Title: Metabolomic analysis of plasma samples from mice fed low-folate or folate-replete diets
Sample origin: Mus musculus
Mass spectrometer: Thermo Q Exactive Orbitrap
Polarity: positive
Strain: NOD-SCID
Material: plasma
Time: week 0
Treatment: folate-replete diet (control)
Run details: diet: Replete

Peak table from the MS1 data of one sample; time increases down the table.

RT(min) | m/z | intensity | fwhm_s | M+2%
3.52 | 154.061 | 8.3e5 | 20 | -
3.52 | 198.113 | 4.1e5 | 37 | -
3.52 | 189.149 | 2.1e5 | 321 | -
3.52 | 873.772 | 1.7e5 | 111 | -
3.52 | 366.210 | 1.1e5 | 17 | -
3.52 | 92.639 | 7.3e4 | 29 | -
3.54 | 126.103 | 6.0e5 | 11 | -
3.54 | 101.071 | 2.8e5 | 8 | -
3.54 | 97.076 | 2.1e5 | 5 | -
3.54 | 128.082 | 1.9e5 | 27 | -
3.54 | 137.082 | 1.9e5 | 22 | -
3.54 | 188.092 | 1.6e5 | 55 | -
3.54 | 140.118 | 1.1e5 | 53 | -
3.56 | 233.092 | 8.4e5 | 21 | -
3.56 | 130.065 | 6.4e5 | 19 | -
3.56 | 185.092 | 5.5e5 | 30 | -
3.56 | 112.051 | 2.6e5 | 19 | -
3.56 | 211.144 | 2.1e5 | 26 | -
3.56 | 219.175 | 1.2e5 | 87 | -
3.56 | 285.084 | 1.2e5 | 20 | -
3.56 | 211.169 | 1.2e5 | 136 | -
3.56 | 387.068 | 1.0e5 | 19 | -
3.56 | 138.066 | 9.7e4 | 44 | -
3.56 | 805.554 | 7.4e4 | 7 | -
3.58 | 98.071 | 4.0e5 | 7 | -
3.58 | 318.155 | 1.4e5 | 23 | -
3.58 | 186.076 | 1.1e5 | 22 | -
3.58 | 113.035 | 1.1e5 | 13 | -
3.58 | 141.004 | 9.4e4 | 11 | -
3.58 | 272.124 | 9.3e4 | 29 | -
3.58 | 109.032 | 9.2e4 | 11 | -
3.58 | 123.117 | 8.2e4 | 17 | -
3.58 | 144.102 | 7.8e4 | 33 | -
3.60 | 228.069 | 2.9e5 | 27 | -
3.60 | 287.160 | 1.7e5 | 31 | -
3.60 | 85.028 | 1.2e5 | 29 | -
3.60 | 373.052 | 1.1e5 | 16 | -
3.60 | 336.193 | 8.5e4 | 19 | -
3.60 | 167.101 | 7.4e4 | 13 | -
3.62 | 158.118 | 6.3e5 | 29 | -
3.62 | 286.103 | 2.8e5 | 20 | -
3.62 | 120.044 | 2.5e5 | 17 | -
3.62 | 195.077 | 1.9e5 | 23 | -
3.62 | 89.618 | 1.1e5 | 10 | -
3.62 | 86.951 | 1.1e5 | 29 | -
3.62 | 159.102 | 1.0e5 | 19 | -
3.62 | 157.084 | 9.8e4 | 10 | -
3.62 | 526.377 | 8.9e4 | 10 | -
3.62 | 171.065 | 8.7e4 | 13 | -
3.64 | 121.040 | 5.9e5 | 17 | -
3.64 | 389.083 | 3.3e5 | 24 | -
3.64 | 141.066 | 1.1e5 | 26 | -
3.64 | 150.092 | 7.6e4 | 5 | -
3.66 | 377.145 | 3.5e5 | 23 | -
3.66 | 405.199 | 2.1e5 | 135 | -
3.66 | 842.736 | 1.5e5 | 39 | -
3.66 | 393.289 | 8.9e4 | 23 | -
3.66 | 111.044 | 8.0e4 | 13 | -
3.68 | 212.106 | 3.1e5 | 18 | -
3.68 | 240.102 | 2.6e5 | 18 | -
3.68 | 113.071 | 2.4e5 | 22 | -
3.68 | 281.149 | 2.1e5 | 27 | -
3.68 | 212.109 | 1.6e5 | 12 | -
3.68 | 423.183 | 1.4e5 | 90 | -
3.68 | 239.149 | 8.1e4 | 10 | -
3.70 | 226.105 | 2.4e5 | 24 | -
3.70 | 898.783 | 2.0e5 | 127 | -
3.70 | 229.155 | 1.8e5 | 40 | -
3.70 | 212.082 | 1.5e5 | 62 | -
3.70 | 92.046 | 1.3e5 | 10 | -
3.70 | 253.118 | 1.2e5 | 32 | -
3.70 | 154.044 | 1.2e5 | 45 | -
3.70 | 183.102 | 1.2e5 | 65 | -
3.70 | 136.087 | 1.0e5 | 19 | -
3.70 | 145.097 | 9.7e4 | 14 | -
3.70 | 132.102 | 9.5e4 | 24 | -
3.70 | 152.082 | 9.1e4 | 24 | -
3.70 | 846.752 | 8.9e4 | 23 | -
3.72 | 118.123 | 2.7e5 | 19 | -
3.72 | 468.235 | 1.3e5 | 54 | -
3.72 | 178.108 | 1.3e5 | 7 | -
3.72 | 91.971 | 1.3e5 | 35 | -
3.72 | 453.239 | 1.2e5 | 32 | -
3.72 | 244.118 | 1.2e5 | 91 | -
3.72 | 843.070 | 1.2e5 | 27 | -
3.72 | 170.081 | 9.8e4 | 14 | -
3.72 | 179.093 | 9.2e4 | 5 | -
3.72 | 114.066 | 8.9e4 | 17 | -
3.72 | 177.091 | 8.6e4 | 17 | -
3.72 | 154.098 | 8.3e4 | 6 | -
3.72 | 840.734 | 8.1e4 | 12 | -
3.72 | 921.772 | 7.5e4 | 12 | -
3.74 | 245.150 | 3.8e5 | 39 | -
3.74 | 181.086 | 1.7e5 | 85 | -
3.74 | 122.071 | 1.0e5 | 8 | -
3.76 | 167.082 | 1.8e5 | 46 | -
3.76 | 135.117 | 7.5e4 | 11 | -
3.78 | 150.113 | 7.1e5 | 20 | -
3.78 | 151.062 | 2.9e5 | 24 | -
3.78 | 157.086 | 1.8e5 | 6 | -
3.78 | 264.126 | 1.2e5 | 26 | -
3.78 | 89.618 | 1.1e5 | 8 | -
3.78 | 820.584 | 8.3e4 | 7 | -
3.80 | 138.055 | 9.4e4 | 36 | -
3.80 | 72.044 | 7.7e4 | 12 | -
3.82 | 146.060 | 2.0e5 | 21 | -
3.82 | 124.039 | 1.8e5 | 27 | -
3.82 | 215.049 | 1.7e5 | 23 | -
3.82 | 149.071 | 7.4e4 | 17 | -
3.84 | 311.160 | 3.4e5 | 43 | -
3.84 | 84.508 | 1.0e5 | 14 | -
3.84 | 166.086 | 9.9e4 | 39 | -
3.84 | 256.116 | 9.0e4 | 20 | -
3.84 | 282.145 | 7.7e4 | 18 | -
3.86 | 234.134 | 6.6e5 | 31 | -
3.88 | 226.129 | 2.2e5 | 29 | -
3.88 | 191.092 | 1.7e5 | 37 | -
3.88 | 202.017 | 1.3e5 | 12 | -
3.88 | 213.160 | 8.3e4 | 25 | -
3.90 | 157.086 | 3.3e5 | 7 | -
3.90 | 872.768 | 2.4e5 | 136 | -
3.90 | 282.010 | 1.7e5 | 12 | -
3.90 | 175.148 | 1.1e5 | 50 | -
3.90 | 192.066 | 9.1e4 | 12 | -
3.90 | 331.002 | 8.5e4 | 17 | -
3.90 | 312.130 | 7.5e4 | 15 | -
3.91 | 128.071 | 2.4e5 | 5 | -
3.91 | 87.511 | 1.4e5 | 22 | -
3.91 | 283.140 | 1.0e5 | 30 | -
3.91 | 214.108 | 8.1e4 | 44 | -
3.93 | 122.060 | 1.1e5 | 21 | -
3.95 | 900.799 | 2.2e5 | 117 | -
3.95 | 877.803 | 2.1e5 | 144 | -
3.95 | 156.095 | 2.0e5 | 7 | -
3.95 | 902.815 | 2.0e5 | 88 | -
3.95 | 135.097 | 1.6e5 | 27 | -
3.95 | 210.106 | 1.5e5 | 24 | -
3.95 | 829.752 | 1.4e5 | 29 | -
3.95 | 249.185 | 1.3e5 | 219 | -
3.95 | 188.071 | 1.0e5 | 19 | -
3.95 | 206.140 | 9.0e4 | 8 | -
3.95 | 162.022 | 8.9e4 | 22 | -
3.95 | 380.173 | 7.4e4 | 8 | -
3.97 | 231.134 | 6.0e5 | 30 | -
3.97 | 151.087 | 1.2e5 | 106 | -
3.97 | 119.069 | 1.0e5 | 25 | -
3.97 | 98.060 | 1.0e5 | 30 | -
3.97 | 89.618 | 9.8e4 | 20 | -
3.97 | 120.066 | 9.5e4 | 20 | -
3.97 | 231.084 | 8.8e4 | 11 | -
3.97 | 130.050 | 8.0e4 | 16 | -
3.99 | 137.046 | 5.8e5 | 15 | -
3.99 | 163.097 | 3.6e5 | 30 | -
3.99 | 848.767 | 2.0e5 | 140 | -
3.99 | 253.093 | 1.7e5 | 21 | -
3.99 | 351.017 | 1.3e5 | 18 | -
3.99 | 84.508 | 1.2e5 | 15 | -
3.99 | 158.106 | 1.1e5 | 28 | -
4.01 | 128.071 | 3.0e5 | 9 | -
4.01 | 156.108 | 1.7e5 | 25 | -
4.01 | 219.170 | 1.6e5 | 24 | -
4.01 | 296.258 | 1.1e5 | 20 | -
4.01 | 157.170 | 8.7e4 | 38 | -
4.01 | 128.112 | 8.2e4 | 15 | -
4.03 | 129.110 | 9.0e5 | 25 | -
4.03 | 876.799 | 3.5e5 | 144 | -
4.03 | 156.095 | 2.1e5 | 18 | -
4.03 | 255.134 | 1.9e5 | 30 | -
4.03 | 243.134 | 1.3e5 | 48 | -
4.03 | 112.084 | 1.2e5 | 30 | -
4.03 | 86.096 | 1.2e5 | 45 | -
4.05 | 257.981 | 3.2e5 | 14 | -
4.05 | 147.044 | 3.1e5 | 19 | -
4.05 | 875.787 | 2.4e5 | 149 | -
4.05 | 273.955 | 1.2e5 | 8 | -
4.05 | 280.263 | 8.8e4 | 22 | -
4.05 | 214.144 | 8.1e4 | 21 | -
4.07 | 206.081 | 5.7e5 | 18 | -
4.07 | 400.244 | 3.7e5 | 210 | -
4.07 | 74.060 | 1.9e5 | 171 | -
4.07 | 262.201 | 1.8e5 | 45 | -
4.07 | 135.107 | 1.7e5 | 86 | -
4.07 | 92.045 | 1.2e5 | 6 | -
4.07 | 160.076 | 1.1e5 | 15 | -
4.07 | 120.081 | 1.0e5 | 12 | -
4.07 | 86.951 | 8.9e4 | 34 | -
4.09 | 197.129 | 9.0e5 | 25 | -
4.09 | 118.065 | 8.0e5 | 28 | -
4.09 | 224.092 | 3.8e5 | 21 | -
4.09 | 313.176 | 3.5e5 | 185 | -
4.09 | 136.076 | 3.5e5 | 26 | -
4.09 | 169.061 | 3.2e5 | 28 | -
4.09 | 95.086 | 3.2e5 | 49 | -
4.09 | 93.070 | 3.2e5 | 24 | -
4.09 | 137.082 | 2.5e5 | 7 | -
4.09 | 136.087 | 1.5e5 | 19 | -
4.09 | 97.076 | 1.1e5 | 26 | -
4.09 | 82.065 | 8.6e4 | 11 | -
4.09 | 870.753 | 8.0e4 | 6 | -
4.11 | 160.133 | 7.7e5 | 20 | -
